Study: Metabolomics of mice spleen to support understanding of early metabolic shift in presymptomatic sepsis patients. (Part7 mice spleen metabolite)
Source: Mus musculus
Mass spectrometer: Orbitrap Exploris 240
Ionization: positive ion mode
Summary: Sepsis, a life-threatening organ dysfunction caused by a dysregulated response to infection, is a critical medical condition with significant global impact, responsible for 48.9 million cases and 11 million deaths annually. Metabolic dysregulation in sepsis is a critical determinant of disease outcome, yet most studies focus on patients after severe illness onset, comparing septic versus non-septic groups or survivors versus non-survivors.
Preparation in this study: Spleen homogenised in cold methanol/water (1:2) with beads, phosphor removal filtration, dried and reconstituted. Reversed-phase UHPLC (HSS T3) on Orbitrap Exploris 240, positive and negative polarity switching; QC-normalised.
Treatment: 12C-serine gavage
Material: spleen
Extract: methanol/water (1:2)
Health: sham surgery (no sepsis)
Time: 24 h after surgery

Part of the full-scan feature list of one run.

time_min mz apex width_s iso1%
2.33 249.983 3.3e5 4 -
2.33 353.029 2.2e5 3 -
2.34 461.225 2.4e5 14 25
2.35 278.153 3.7e5 4 12
2.39 231.116 3.9e5 18 24
2.40 118.086 8.7e5 4 -
2.40 274.187 7.8e5 4 11
2.40 69.045 3.5e5 6 -
2.40 237.090 2.2e5 4 7
2.42 289.187 1.1e6 5 12
2.44 303.177 4.0e5 5 -
2.44 73.969 3.7e5 33 -
2.44 88.076 2.3e5 11 -
2.45 118.086 9.3e5 4 -
2.46 145.049 9.3e5 4 7
2.46 85.028 7.5e5 4 -
2.46 205.121 2.8e5 4 -
2.47 114.091 2.5e5 27 -
2.47 113.060 1.6e5 60 -
2.48 90.055 4.1e5 4 -
2.48 183.074 2.6e5 4 -
2.49 218.113 3.5e5 4 -
2.49 241.129 1.6e5 4 -
2.52 69.045 3.9e5 38 -
2.52 227.103 2.9e5 4 13
2.52 244.129 2.5e5 4 9
2.52 226.119 2.2e5 5 11
2.52 287.117 1.8e5 4 12
2.54 276.167 9.0e5 4 11
2.54 88.076 2.1e5 4 -
2.58 130.050 3.7e5 2 -
2.59 120.065 1.7e6 4 4
2.59 173.092 1.2e6 4 8
2.59 213.085 4.3e5 4 -
2.59 88.076 2.0e5 3 -
2.60 200.103 1.4e6 4 8
2.60 201.087 1.2e6 4 9
2.61 240.095 1.7e5 5 8
2.64 370.172 2.1e5 5 14
2.65 88.076 2.1e5 5 -
2.66 306.159 1.3e6 4 12
2.68 114.091 2.3e5 9 -
2.69 275.135 2.6e5 4 11
2.70 80.049 4.7e5 23 -
2.77 118.086 9.4e5 16 -
2.79 235.092 1.8e5 4 10
2.80 89.964 6.8e5 21 -
2.81 88.076 2.1e5 23 -
2.82 114.091 2.2e5 36 -
2.85 248.124 1.4e6 5 9
2.86 231.097 2.2e5 5 10
2.88 230.113 2.1e5 5 -
2.90 324.167 3.2e5 14 15
2.94 310.176 4.0e5 5 14
2.94 215.648 3.1e5 5 16
2.95 118.086 8.9e5 12 -
2.99 262.176 8.3e5 5 12
3.00 262.140 7.0e5 5 11
3.00 187.108 2.1e5 25 10
3.01 319.140 2.4e5 5 17
3.04 247.129 1.7e6 4 11
3.07 72.081 7.1e5 5 4
3.10 349.208 1.0e6 6 16
3.10 204.087 3.3e5 5 8
3.12 173.092 1.9e5 4 8
3.15 118.086 9.5e5 23 -
3.16 212.113 2.6e5 4 -
3.16 163.060 1.9e5 4 -
3.17 275.135 2.6e5 5 11
3.22 290.171 5.7e5 5 13
3.26 112.050 2.1e5 2 -
3.27 221.113 5.8e5 4 -
3.27 203.103 2.9e5 4 9
3.28 191.103 1.6e6 4 8
3.28 69.045 3.7e5 61 -
3.28 330.693 2.7e5 6 31
3.28 173.092 1.7e5 4 -
3.33 278.117 4.5e5 4 10
3.33 266.075 4.3e5 5 9
3.36 251.106 3.3e5 5 10
3.44 89.964 7.6e5 45 3
3.45 264.873 2.9e5 109 -
3.48 246.145 5.9e5 5 10
3.48 240.095 2.0e5 5 8
3.49 304.162 1.0e6 5 12
3.52 201.087 3.8e5 4 9
3.53 152.057 3.1e5 4 6
3.54 72.081 6.1e5 5 5
3.54 205.118 4.8e5 5 10
3.58 114.091 2.0e5 25 -
3.59 221.113 1.4e6 5 -
3.60 89.964 7.1e5 8 -
3.60 203.103 2.4e5 5 9
3.67 248.124 2.1e5 5 10
3.68 136.062 2.4e5 6 6
3.69 118.086 8.7e5 6 -
3.77 246.145 1.3e6 5 10
3.78 86.096 9.8e5 2 -
3.83 232.027 3.5e5 4 7
3.83 69.070 2.3e5 4 -
